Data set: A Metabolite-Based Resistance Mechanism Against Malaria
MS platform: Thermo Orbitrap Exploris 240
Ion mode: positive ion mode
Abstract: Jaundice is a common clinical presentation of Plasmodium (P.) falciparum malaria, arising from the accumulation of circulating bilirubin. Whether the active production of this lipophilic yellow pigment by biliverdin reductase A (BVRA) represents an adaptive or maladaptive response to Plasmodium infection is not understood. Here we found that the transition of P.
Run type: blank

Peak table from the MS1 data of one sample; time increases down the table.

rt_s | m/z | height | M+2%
158 | 84.0635 | 1.7e4 | -
158 | 112.0178 | 1.2e4 | -
158 | 188.9572 | 1.1e4 | -
158 | 291.2524 | 1.1e4 | -
158 | 423.2740 | 1.1e4 | -
158 | 107.9666 | 1.0e4 | -
158 | 392.2637 | 1.0e4 | -
158 | 284.9606 | 9.6e3 | -
158 | 290.1955 | 9.6e3 | -
159 | 254.1593 | 5.9e4 | -
159 | 247.0574 | 1.8e4 | -
159 | 447.3422 | 1.4e4 | -
159 | 672.5242 | 1.3e4 | -
159 | 502.8485 | 1.1e4 | -
159 | 412.2896 | 1.1e4 | -
159 | 282.1906 | 1.0e4 | -
160 | 394.3419 | 3.4e4 | -
160 | 226.1281 | 2.5e4 | -
160 | 385.2983 | 1.9e4 | -
160 | 90.9764 | 1.5e4 | -
160 | 91.0056 | 1.3e4 | -
160 | 201.1593 | 1.0e4 | -
161 | 162.1293 | 7.9e4 | -
161 | 161.1329 | 2.1e4 | -
161 | 722.5073 | 1.6e4 | -
161 | 127.0724 | 1.1e4 | -
161 | 342.2476 | 1.1e4 | -
161 | 244.2265 | 9.8e3 | -
162 | 332.3436 | 2.5e4 | -
162 | 159.1172 | 2.2e4 | -
162 | 327.2009 | 1.3e4 | -
162 | 230.2474 | 1.2e4 | -
162 | 80.9476 | 1.2e4 | -
162 | 304.3105 | 9.7e3 | -
163 | 274.1415 | 3.8e4 | -
163 | 394.3444 | 2.3e4 | -
163 | 186.1121 | 1.4e4 | -
163 | 184.1328 | 1.2e4 | -
163 | 300.2276 | 1.1e4 | -
163 | 272.1852 | 1.1e4 | -
164 | 134.1138 | 1.5e4 | -
164 | 203.9935 | 1.4e4 | -
164 | 234.1503 | 1.3e4 | -
164 | 484.3468 | 1.2e4 | -
164 | 187.9309 | 1.1e4 | -
164 | 240.1438 | 1.0e4 | -
165 | 160.1136 | 8.0e4 | -
165 | 332.3471 | 1.2e4 | -
165 | 225.1593 | 1.1e4 | -
166 | 448.3623 | 1.1e4 | -
166 | 115.0751 | 1.0e4 | -
167 | 372.3465 | 1.1e4 | -
167 | 326.1974 | 1.0e4 | -
167 | 222.8874 | 9.7e3 | -
168 | 332.3172 | 2.5e4 | -
168 | 210.1122 | 2.0e4 | -
168 | 142.0972 | 1.7e4 | -
168 | 282.1713 | 1.4e4 | -
168 | 255.1588 | 1.3e4 | -
168 | 248.1429 | 1.3e4 | -
168 | 342.2116 | 1.1e4 | -
168 | 195.1376 | 1.0e4 | -
168 | 177.1125 | 1.0e4 | -
169 | 176.9519 | 1.4e4 | -
169 | 101.0594 | 1.2e4 | -
169 | 382.2429 | 1.1e4 | -
170 | 284.1868 | 1.5e4 | -
170 | 261.1480 | 1.1e4 | -
171 | 480.8356 | 1.3e4 | -
171 | 296.2062 | 1.1e4 | -
171 | 422.3469 | 1.0e4 | -
171 | 211.1688 | 9.8e3 | -
172 | 296.1698 | 1.3e4 | -
172 | 416.3726 | 1.1e4 | -
172 | 279.1797 | 9.8e3 | -
173 | 344.2075 | 1.6e4 | -
173 | 370.2945 | 1.1e4 | -
173 | 466.3730 | 1.1e4 | -
174 | 300.1818 | 3.6e4 | -
174 | 290.1945 | 1.1e4 | -
174 | 228.1590 | 1.0e4 | -
175 | 204.1847 | 1.1e4 | -
176 | 163.1227 | 6.7e4 | -
176 | 120.0554 | 1.2e4 | -
176 | 421.3345 | 1.2e4 | -
177 | 101.0707 | 3.2e4 | -
177 | 206.9135 | 1.4e4 | -
177 | 263.0810 | 1.2e4 | -
177 | 203.9707 | 1.1e4 | -
177 | 328.2127 | 1.1e4 | -
177 | 304.2881 | 9.8e3 | -
178 | 332.3184 | 2.4e4 | -
178 | 202.1734 | 1.6e4 | -
178 | 607.9472 | 1.3e4 | -
178 | 236.1640 | 1.3e4 | -
178 | 320.2060 | 1.2e4 | -
178 | 128.1067 | 1.1e4 | -
178 | 345.1331 | 1.1e4 | -
178 | 255.2063 | 1.1e4 | -
179 | 672.5241 | 1.0e4 | -
180 | 202.1849 | 1.9e4 | -
180 | 224.1277 | 1.4e4 | -
180 | 112.0177 | 1.4e4 | -
180 | 223.2164 | 1.2e4 | -
180 | 121.0871 | 1.1e4 | -
180 | 204.0871 | 2.1e4 | -
180 | 202.1860 | 1.6e4 | -
180 | 568.3862 | 1.2e4 | -
180 | 342.2476 | 1.1e4 | -
180 | 195.1375 | 9.7e3 | -
181 | 245.1902 | 3.2e4 | -
181 | 109.1009 | 1.5e4 | -
181 | 190.9569 | 1.4e4 | -
181 | 502.8487 | 1.2e4 | -
181 | 335.2785 | 1.2e4 | -
181 | 332.3472 | 9.6e3 | -
182 | 686.1994 | 1.3e4 | -
182 | 85.0839 | 1.1e4 | -
182 | 135.0802 | 1.1e4 | -
182 | 398.2740 | 9.8e3 | -
183 | 124.0584 | 1.1e4 | -
184 | 496.3834 | 1.3e4 | -
184 | 203.1768 | 1.2e4 | -
184 | 268.1036 | 1.0e4 | -
185 | 214.1433 | 1.1e4 | -
185 | 202.1434 | 9.6e3 | -
186 | 187.9309 | 1.0e4 | -
186 | 284.9605 | 1.0e4 | -
186 | 348.3254 | 9.8e3 | -
187 | 126.0547 | 1.3e4 | -
187 | 183.0988 | 1.3e4 | -
187 | 396.3579 | 1.1e4 | -
187 | 225.1958 | 1.0e4 | -
188 | 314.2683 | 1.1e4 | -
189 | 484.3833 | 1.3e4 | -
189 | 376.2322 | 1.3e4 | -
189 | 192.9758 | 1.0e4 | -
190 | 330.2270 | 1.2e4 | -
190 | 183.1012 | 1.1e4 | -
190 | 354.3109 | 1.0e4 | -
191 | 170.1284 | 9.7e3 | -
192 | 215.9829 | 1.6e4 | -
192 | 312.3255 | 1.4e4 | -
192 | 177.1121 | 1.1e4 | -
192 | 394.3449 | 1.7e4 | -
192 | 255.1588 | 1.1e4 | -
192 | 652.4097 | 1.0e4 | -
192 | 291.2524 | 1.0e4 | -
192 | 255.2062 | 9.9e3 | -
192 | 300.2276 | 9.6e3 | -
194 | 218.1383 | 1.4e4 | -
194 | 152.1067 | 1.3e4 | -
194 | 203.9935 | 1.2e4 | -
195 | 332.3178 | 2.5e4 | -
195 | 480.8356 | 1.1e4 | -
196 | 284.1869 | 1.2e4 | -
196 | 269.2583 | 1.1e4 | -
196 | 271.2739 | 9.8e3 | -
197 | 210.1115 | 1.3e4 | -
199 | 229.2715 | 1.2e4 | -
199 | 342.2115 | 1.1e4 | -
200 | 126.0547 | 1.1e4 | -
200 | 81.0445 | 1.1e4 | -
200 | 348.2374 | 9.8e3 | -
201 | 127.0724 | 1.1e4 | -
201 | 125.0958 | 1.0e4 | -
201 | 209.1532 | 1.0e4 | -
201 | 80.9476 | 1.0e4 | -
201 | 436.3988 | 9.7e3 | -
202 | 225.1593 | 1.2e4 | -
203 | 412.2897 | 1.1e4 | -
203 | 430.3631 | 1.1e4 | -
203 | 240.1437 | 1.1e4 | -
204 | 416.3727 | 1.2e4 | -
204 | 297.2418 | 1.2e4 | -
204 | 446.2588 | 1.0e4 | -
205 | 334.9113 | 1.1e4 | -
205 | 321.2264 | 1.0e4 | -
205 | 392.2637 | 9.8e3 | -
205 | 286.2372 | 9.6e3 | -
205 | 113.0707 | 1.6e4 | -
205 | 99.0914 | 1.2e4 | -
205 | 272.1852 | 1.0e4 | -
205 | 197.1532 | 9.9e3 | -
206 | 332.3179 | 2.4e4 | -
206 | 484.3834 | 1.3e4 | -
206 | 90.9764 | 1.2e4 | -
206 | 332.3474 | 1.1e4 | -
206 | 404.2636 | 1.0e4 | -
207 | 291.2524 | 1.2e4 | -
207 | 348.3253 | 1.1e4 | -
208 | 238.0036 | 1.3e4 | -
208 | 286.9577 | 1.1e4 | -
208 | 180.1380 | 1.1e4 | -
208 | 224.1277 | 1.0e4 | -
208 | 261.1480 | 9.9e3 | -
209 | 201.1594 | 1.1e4 | -
210 | 187.0573 | 3.9e4 | -
210 | 213.1593 | 1.3e4 | -
210 | 249.2056 | 1.2e4 | -
